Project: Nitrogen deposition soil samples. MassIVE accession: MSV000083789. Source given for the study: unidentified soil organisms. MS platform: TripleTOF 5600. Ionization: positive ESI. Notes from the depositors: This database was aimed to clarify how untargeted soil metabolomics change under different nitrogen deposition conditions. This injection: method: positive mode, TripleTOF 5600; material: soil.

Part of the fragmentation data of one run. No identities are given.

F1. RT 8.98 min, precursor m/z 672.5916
#M/Z|int
91.0539|0.05
95.0873|0.02
117.0691|0.11
123.1202|0.03
149.0223|0.05
159.1174|0.03
163.0808|0.04
167.0385|0.02
171.1198|0.02
181.0814|0.05
197.1321|0.02
247.2410|0.06
261.1544|0.12
265.2642|0.03
271.2034|0.09
282.2754|0.23
337.2935|0.03
355.2990|1.00
373.3187|0.02
391.2128|0.06
391.2793|0.02
391.3045|0.08
391.3282|0.05
601.5134|0.04
619.4543|0.04
637.5625|0.08
654.4691|0.03
672.6003|0.14

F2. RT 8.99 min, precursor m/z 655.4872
#M/Z|int
81.0701|0.01
83.0559|0.04
97.1034|0.09
105.0717|0.05
107.0519|0.21
111.1146|0.03
121.0666|0.04
133.0636|0.33
135.0831|0.07
137.1329|0.04
145.0692|0.09
147.0781|0.17
148.0828|0.04
149.1021|0.08
153.1276|0.02
163.0752|0.20
164.0816|0.02
181.0863|0.13
207.1059|0.07
240.1009|0.07
247.2388|0.19
251.1350|0.03
282.2782|1.00
283.2822|0.44
338.1892|0.18
339.2847|0.06
374.1886|0.18
374.3090|0.37

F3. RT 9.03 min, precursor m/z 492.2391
#M/Z|int
105.0714|0.55
107.0511|0.39
119.0874|0.10
121.0667|0.20
133.0645|0.61
135.0799|0.10
145.0669|0.43
145.0986|0.11
147.0775|0.18
159.0782|0.23
161.0560|0.10
163.0750|1.00
171.0841|0.20
177.0886|0.19
185.0963|0.17
189.0923|0.25
203.1144|0.10
239.1093|0.13
251.1010|0.18
269.1131|0.18
277.1225|0.10
295.1358|0.21
325.1425|0.41
351.1580|0.22
439.3629|0.21
457.3233|0.10
457.3737|0.72
475.3317|0.10

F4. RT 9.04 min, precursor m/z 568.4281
#M/Z|int
69.0736|0.03
81.0742|0.03
95.0864|0.03
105.0732|0.04
107.0875|0.06
121.1034|0.11
141.0642|0.04
143.0828|0.04
145.1042|0.08
159.1212|0.07
171.1186|0.12
173.1341|0.12
181.1071|0.06
199.1504|0.06
201.1644|0.03
209.1298|0.10
211.1498|0.07
215.1740|0.04
217.1509|0.04
223.1473|0.04
323.2321|0.05
338.2459|0.06
338.2693|0.15
430.3256|0.06
476.3698|0.21
515.4260|0.03
550.4492|0.05
568.4302|1.00

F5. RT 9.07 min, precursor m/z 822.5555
#M/Z|int
95.0870|0.03
99.0813|0.06
109.0280|0.03
127.0364|0.03
137.1371|0.03
225.1100|0.10
243.1214|0.08
319.3339|0.03
337.3470|0.66
338.3467|0.03
347.3334|0.08
355.2966|0.06
365.3407|0.32
383.3483|0.08
384.3297|0.06
401.3360|0.03
401.3631|0.03
507.4121|0.03
509.3896|0.11
589.4647|0.03
607.4359|0.05
607.4659|0.21
625.4673|1.00
626.4575|0.02
643.4780|0.10
665.6096|0.02
787.5263|0.05
805.5165|0.08

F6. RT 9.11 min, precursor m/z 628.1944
#M/Z|int
73.0475|0.09
147.0646|0.04
203.1724|0.01
207.0336|0.13
223.0623|0.29
266.9985|0.37
281.0249|0.01
281.0523|0.32
297.0811|0.09
299.0643|0.02
324.9853|0.02
326.9615|0.01
341.0159|0.23
355.0694|1.00
371.1018|0.59
429.0894|0.14
445.1217|0.14
574.5090|0.03
593.1534|0.05
593.4657|0.03

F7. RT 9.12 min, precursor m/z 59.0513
#M/Z|int
41.0409|0.03
42.0126|0.16
42.8899|0.03
43.0204|1.00
44.0266|0.04
59.0498|0.04

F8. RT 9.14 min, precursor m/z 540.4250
#M/Z|int
69.0770|0.08
80.0557|0.02
81.0726|0.29
93.0722|0.07
95.0908|0.11
105.0685|0.07
110.0998|0.10
119.0853|0.05
123.1156|0.26
195.1332|0.06
269.1712|0.34
311.2608|1.00
435.3873|0.05
435.4109|0.05
486.3826|0.41
487.3924|0.15
487.4362|0.15
505.3787|0.62
505.3955|0.83
505.4439|0.39

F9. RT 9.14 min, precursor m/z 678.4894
#M/Z|int
80.0508|0.10
89.0571|0.07
95.0888|0.07
136.0581|0.06
145.1002|0.12
187.1450|0.07
223.1433|0.11
289.1755|0.13
311.2543|0.44
334.2462|0.18
643.4384|0.38
660.4495|0.13
678.4868|1.00

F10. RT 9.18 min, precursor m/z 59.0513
#M/Z|int
41.0398|0.02
42.0134|0.12
43.0206|1.00
43.0533|0.01
44.0269|0.04
59.0526|0.06

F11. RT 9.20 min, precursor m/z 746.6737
#M/Z|int
105.0702|0.01
117.0695|0.01
355.3032|0.03
367.2966|0.01
384.3264|0.34
401.3532|0.33
665.5961|1.00
666.5879|0.02
666.6181|0.01
683.6052|0.22
701.6160|0.49
723.5997|0.40
724.6116|0.01
746.6631|0.03

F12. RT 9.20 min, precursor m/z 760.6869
#M/Z|int
105.0693|0.01
283.2021|0.01
355.2941|0.02
355.3132|0.01
367.2978|0.02
384.3245|0.37
385.3224|0.01
401.3513|0.31
665.5955|1.00
683.5844|0.05
683.6057|0.14
684.6253|0.02
701.6163|0.49
760.6833|0.07
